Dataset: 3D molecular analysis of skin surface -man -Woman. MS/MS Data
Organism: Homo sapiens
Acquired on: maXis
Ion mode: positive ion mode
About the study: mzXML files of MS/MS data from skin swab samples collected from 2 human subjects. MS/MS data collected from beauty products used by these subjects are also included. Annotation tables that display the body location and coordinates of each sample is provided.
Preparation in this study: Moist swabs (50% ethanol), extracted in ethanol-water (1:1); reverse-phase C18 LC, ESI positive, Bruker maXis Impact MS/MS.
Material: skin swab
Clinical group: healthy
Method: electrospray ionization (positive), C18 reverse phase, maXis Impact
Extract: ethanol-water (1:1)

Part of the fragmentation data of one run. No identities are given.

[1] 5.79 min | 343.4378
{"Mz": [163.0843, 193.9917, 206.9162, 217.0531, 235.7417, 240.2263, 250.1001, 255.2308, 268.0761, 273.0579, 278.2914, 280.2018, 282.2771, 283.2767, 297.1952, 315.6834, 318.1809, 325.1869, 326.2284, 327.2284, 328.2299, 341.1678], "i": [18, 20, 17, 23, 15, 17, 20, 44, 16, 20, 19, 15, 100, 17, 16, 20, 18, 20, 15, 16, 16, 21]}

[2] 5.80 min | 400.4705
{"Mz": [147.1100, 155.0983, 184.0342, 199.1698, 209.0829, 243.1097, 262.1693, 263.1271, 263.2046, 281.2464, 283.2444, 291.1609, 295.1506, 320.6953, 334.8276, 343.1295, 355.2253, 359.6986, 398.1633, 398.2586, 398.2983, 398.3499], "i": [30, 24, 32, 34, 29, 33, 23, 23, 24, 100, 31, 26, 30, 25, 29, 23, 27, 34, 42, 64, 25, 25]}

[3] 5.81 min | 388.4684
{"Mz": [109.0964, 114.9851, 149.0229, 268.3269, 269.2460, 270.2454, 324.1040, 329.1244, 329.2436, 334.0961, 337.1950, 345.1229, 352.7318, 358.6879, 369.2531, 382.9993, 386.1368, 386.3210], "i": [7, 21, 20, 10, 100, 16, 19, 14, 14, 10, 16, 22, 4, 17, 13, 18, 13, 18]}

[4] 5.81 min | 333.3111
{"Mz": [175.0729, 189.1115, 207.0307, 219.2014, 227.1323, 244.0445, 246.9504, 255.2273, 261.0364, 271.2028, 272.2087, 276.2038, 286.0898, 294.0167, 309.8782, 315.1956, 331.1057, 331.1937], "i": [28, 22, 32, 34, 37, 43, 26, 33, 28, 100, 36, 20, 42, 28, 4, 30, 27, 31]}

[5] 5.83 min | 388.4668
{"Mz": [136.9217, 151.0068, 168.1933, 171.0337, 195.0990, 200.9345, 254.1125, 268.9269, 269.2448, 272.2592, 287.7211, 293.1709, 316.0651, 327.1992, 327.2497, 331.2359, 336.1797, 346.2179, 366.4400, 369.2605, 386.3225, 386.3634], "i": [24, 38, 50, 28, 36, 39, 31, 29, 100, 32, 31, 28, 40, 69, 38, 30, 27, 34, 41, 25, 35, 39]}

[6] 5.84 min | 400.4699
{"Mz": [122.0992, 130.0866, 213.1480, 213.1869, 232.9875, 267.1058, 281.2488, 282.2488, 282.2789, 296.1050, 316.0014, 322.1472, 329.1639, 335.1443, 355.1726, 357.2081, 357.3247, 361.1983, 364.2530, 379.1727, 398.2068, 398.3219], "i": [58, 38, 62, 60, 47, 58, 96, 74, 100, 44, 45, 38, 69, 38, 47, 80, 52, 55, 44, 45, 73, 48]}

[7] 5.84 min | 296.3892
{"Mz": [91.0630, 125.8703, 135.1115, 142.1255, 151.8540, 161.1039, 164.9778, 204.1147, 231.1535, 234.0518, 239.1881, 239.2312, 249.1943, 258.0164, 267.1708, 268.1508, 270.2502, 272.0786, 279.2114, 285.1077, 294.2108, 294.2469], "i": [100, 48, 78, 67, 36, 76, 52, 81, 86, 47, 84, 64, 66, 72, 64, 67, 84, 72, 60, 64, 83, 69]}

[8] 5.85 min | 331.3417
{"Mz": [125.0301, 139.0817, 141.0954, 177.0135, 177.8511, 203.1833, 219.2073, 255.2305, 270.0083, 271.2014, 272.1608, 272.2061, 274.0781, 279.2282, 291.9355, 293.1779, 296.0846, 310.0867, 311.2581, 315.2026, 329.0883, 329.2400], "i": [13, 5, 8, 13, 13, 10, 12, 13, 9, 100, 12, 39, 9, 8, 9, 13, 17, 17, 8, 15, 6, 9]}

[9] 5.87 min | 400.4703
{"Mz": [197.1331, 227.0750, 277.1931, 279.0815, 281.2452, 282.2451, 282.2853, 283.1720, 293.1910, 296.2916, 299.1085, 319.1216, 321.2403, 344.0918, 353.2061, 362.1781, 373.6938, 378.6917, 381.3259, 383.2519, 393.9293, 398.3214], "i": [21, 23, 22, 27, 100, 30, 29, 24, 23, 23, 27, 22, 23, 27, 26, 23, 29, 31, 27, 25, 24, 86]}

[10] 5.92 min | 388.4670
{"Mz": [87.0966, 93.0677, 95.0827, 104.8893, 172.9649, 183.0205, 231.0295, 235.1155, 269.1521, 269.2450, 270.2458, 278.0289, 323.0335, 326.1814, 349.1714, 360.6690, 363.1638, 368.2020, 371.1519, 386.3173], "i": [22, 28, 21, 10, 20, 21, 18, 25, 18, 100, 37, 13, 14, 21, 12, 26, 15, 10, 20, 39]}

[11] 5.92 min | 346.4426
{"Mz": [82.9518, 165.1261, 203.8986, 208.1573, 212.1382, 223.1996, 275.2685, 276.2136, 280.1599, 285.0136, 287.1947, 289.1620, 296.1461, 303.1697, 305.2453, 308.0818, 310.3058, 310.3458, 311.3178, 320.8911, 328.3144, 337.1728], "i": [41, 44, 27, 31, 37, 45, 23, 45, 50, 28, 37, 47, 40, 34, 46, 34, 77, 42, 38, 28, 100, 42]}

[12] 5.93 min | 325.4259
{"Mz": [98.9852, 121.0964, 128.9000, 155.1230, 166.8103, 181.1752, 183.1470, 195.1018, 211.1096, 217.1145, 219.1453, 239.2097, 277.0509, 281.1366, 281.2975, 282.2354, 285.2876, 291.1980, 297.2875, 307.1674, 310.3145, 323.2097], "i": [39, 41, 44, 47, 52, 58, 49, 62, 48, 50, 53, 53, 43, 46, 100, 41, 53, 49, 39, 63, 59, 49]}

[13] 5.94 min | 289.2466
{"Mz": [144.1035, 146.1123, 147.1146, 160.1268, 161.0599, 177.0265, 193.1027, 228.1828, 233.0950, 235.0970, 241.2018, 248.9679, 251.0919, 286.3048, 287.1984], "i": [64, 52, 37, 30, 57, 81, 63, 47, 100, 27, 64, 49, 44, 55, 50]}

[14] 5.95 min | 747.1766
{"Mz": [155.8002, 197.1415, 227.1274, 227.2004, 261.1131, 262.0916, 309.1478, 329.1997, 362.1516, 421.3379, 434.1371, 463.2346, 499.3049, 654.3155, 687.8149, 702.4104, 709.4507, 725.8075, 735.9429, 743.4124, 743.9332, 745.0999], "i": [39, 38, 37, 100, 45, 40, 40, 39, 45, 39, 39, 46, 38, 47, 60, 41, 39, 61, 40, 46, 55, 43]}

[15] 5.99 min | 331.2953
{"Mz": [139.1191, 198.1263, 199.1247, 199.1444, 206.9932, 209.1029, 247.0127, 253.2060, 269.1520, 271.1930, 286.0627, 289.1472, 295.2153, 301.1530, 307.1569, 313.1742, 315.1458], "i": [22, 52, 28, 51, 58, 46, 55, 57, 75, 48, 100, 49, 55, 65, 51, 52, 30]}

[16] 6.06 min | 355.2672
{"Mz": [142.9376, 148.0597, 167.8087, 184.0715, 186.0310, 197.2335, 205.8693, 267.1526, 269.2445, 278.1279, 293.2044, 294.2104, 296.2965, 297.2904, 313.1858, 313.2934, 315.1735, 321.2506, 334.1862, 338.3431, 341.7441, 343.1729], "i": [47, 61, 48, 41, 45, 40, 42, 50, 41, 70, 39, 43, 100, 58, 91, 45, 58, 51, 50, 84, 60, 53]}

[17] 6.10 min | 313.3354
{"Mz": [106.0849, 126.0221, 200.9879, 221.1973, 245.7819, 253.1299, 255.2206, 257.9907, 264.1931, 269.8478, 283.1688, 294.2587, 298.2764, 298.3039, 298.3279, 311.1771, 311.2051, 311.2578, 311.3035], "i": [55, 45, 9, 56, 86, 53, 41, 36, 58, 91, 52, 56, 39, 52, 59, 77, 74, 61, 100]}

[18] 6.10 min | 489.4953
{"Mz": [100.9788, 133.0882, 143.0854, 161.0953, 205.2533, 215.0667, 217.1173, 245.2176, 252.9780, 259.1715, 281.0964, 357.1527, 365.1373, 375.2497, 429.2338, 431.0704, 445.0558, 446.2615, 469.3064, 470.3805, 486.7963, 487.3882], "i": [85, 74, 72, 66, 67, 66, 64, 90, 100, 80, 59, 69, 84, 75, 70, 59, 69, 72, 62, 95, 62, 80]}

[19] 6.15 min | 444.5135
{"Mz": [125.0901, 140.8236, 181.1247, 226.9581, 227.1230, 278.0685, 283.2644, 288.1835, 322.3112, 338.3477, 340.3444, 348.1754, 367.2898, 382.3604, 415.6594, 425.3301, 427.1954, 432.8032, 438.0768, 442.1136, 442.1680, 442.2601], "i": [65, 46, 68, 57, 52, 43, 52, 63, 46, 100, 77, 74, 97, 68, 78, 57, 51, 68, 52, 63, 45, 92]}

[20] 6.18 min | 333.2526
{"Mz": [91.0307, 103.0551, 107.0834, 119.0822, 193.8863, 204.1346, 212.8663, 217.1908, 228.1440, 241.0043, 248.2090, 248.9432, 260.2043, 271.2209, 277.1107, 287.1510, 289.1034, 313.2730, 313.3258, 316.2775, 330.6640, 331.1907], "i": [49, 87, 53, 100, 47, 60, 54, 40, 59, 71, 59, 68, 62, 62, 60, 60, 49, 41, 60, 49, 47, 56]}

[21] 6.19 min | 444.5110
{"Mz": [137.0615, 181.0820, 218.2008, 228.1230, 266.1506, 269.1097, 293.1914, 295.1505, 311.1563, 313.2096, 321.1159, 323.2232, 339.0940, 357.1501, 372.1264, 378.1467, 384.9762, 392.1978, 401.9922, 425.3059, 442.2228, 442.3149], "i": [69, 90, 87, 75, 73, 65, 79, 100, 71, 67, 58, 73, 73, 96, 87, 73, 73, 100, 71, 69, 56, 58]}

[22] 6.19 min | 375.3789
{"Mz": [157.1047, 207.1079, 213.1451, 223.0452, 262.1435, 265.2585, 278.1285, 306.0769, 318.6992, 333.1435, 333.2854, 334.1473, 335.1663, 337.2972, 338.1822, 340.2676, 353.1803, 353.6629, 355.2964, 357.1405, 373.2736, 373.3597], "i": [16, 18, 19, 20, 17, 16, 20, 16, 22, 100, 6, 46, 21, 19, 17, 20, 28, 9, 11, 12, 32, 11]}

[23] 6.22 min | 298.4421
{"Mz": [90.1047, 125.1369, 181.1221, 191.1766, 209.0943, 219.2043, 222.9886, 241.0012, 253.1143, 256.9149, 257.1063, 257.2490, 275.2554, 283.2326, 283.2627, 284.2684, 289.1676, 296.2694], "i": [51, 68, 45, 67, 49, 61, 50, 46, 71, 44, 56, 100, 54, 40, 40, 40, 56, 48]}

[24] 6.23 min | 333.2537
{"Mz": [105.0708, 120.0890, 145.1830, 151.1559, 206.1067, 212.2280, 217.1144, 225.0675, 231.2079, 232.1287, 234.1127, 240.9919, 249.1126, 294.2417, 295.2290, 312.3085, 313.1778, 315.1953, 318.3155, 331.0983, 331.2214, 331.3445], "i": [67, 61, 86, 88, 94, 92, 73, 69, 65, 73, 71, 80, 65, 94, 92, 78, 65, 100, 69, 76, 92, 90]}

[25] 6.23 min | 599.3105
{"Mz": [93.0677, 124.0840, 146.0932, 155.0685, 155.0982, 157.1021, 161.1308, 173.1010, 208.2032, 210.9601, 274.1372, 295.1880, 301.1635, 311.2204, 337.2715, 365.1916, 411.3218, 507.2158, 513.8387, 531.5906, 561.3432, 578.1293], "i": [47, 62, 100, 38, 49, 44, 42, 39, 40, 40, 59, 46, 45, 71, 50, 40, 44, 40, 41, 40, 43, 56]}

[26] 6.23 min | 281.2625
{"Mz": [109.0921, 121.1030, 135.1184, 136.0800, 155.0016, 173.0775, 176.1223, 179.1777, 187.9965, 190.1691, 194.9656, 230.0958, 236.1265, 239.0404, 244.9622, 245.2259, 247.1316, 247.2348, 251.1268, 261.2356, 263.2408, 266.2576], "i": [54, 74, 95, 38, 85, 67, 72, 66, 29, 46, 72, 82, 13, 66, 66, 61, 56, 57, 77, 100, 61, 62]}

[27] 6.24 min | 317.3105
{"Mz": [122.9671, 207.0649, 209.1893, 213.1538, 277.0641, 279.2280, 315.0999, 315.2024, 315.2377, 315.7419], "i": [64, 61, 64, 100, 77, 76, 47, 74, 35, 48]}

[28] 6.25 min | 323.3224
{"Mz": [102.0897, 140.0902, 155.1726, 163.1096, 264.2353, 269.1195, 275.7739, 279.1848, 281.3469, 282.3090, 285.2758, 298.1666, 321.2050, 321.2367], "i": [29, 30, 46, 32, 22, 45, 14, 29, 38, 34, 41, 38, 47, 100]}

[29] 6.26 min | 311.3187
{"Mz": [106.1054, 112.9478, 115.0043, 127.0743, 135.0432, 160.1295, 161.0929, 171.1248, 194.1191, 198.1012, 216.1099, 221.0376, 225.0885, 227.1982, 236.1694, 237.2379, 252.2317, 270.2436, 275.9094, 281.3102, 287.2656, 309.1341], "i": [10, 35, 25, 33, 100, 19, 65, 5, 27, 26, 42, 30, 21, 30, 36, 47, 31, 31, 31, 28, 54, 44]}

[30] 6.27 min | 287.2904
{"Mz": [95.0827, 96.0944, 123.1172, 132.0389, 144.0983, 177.1591, 194.1080, 197.1976, 204.8659, 218.1772, 218.8891, 228.7425, 244.9903, 266.1343, 271.2252, 285.2959], "i": [75, 94, 96, 30, 87, 91, 64, 77, 43, 85, 45, 11, 66, 100, 75, 55]}
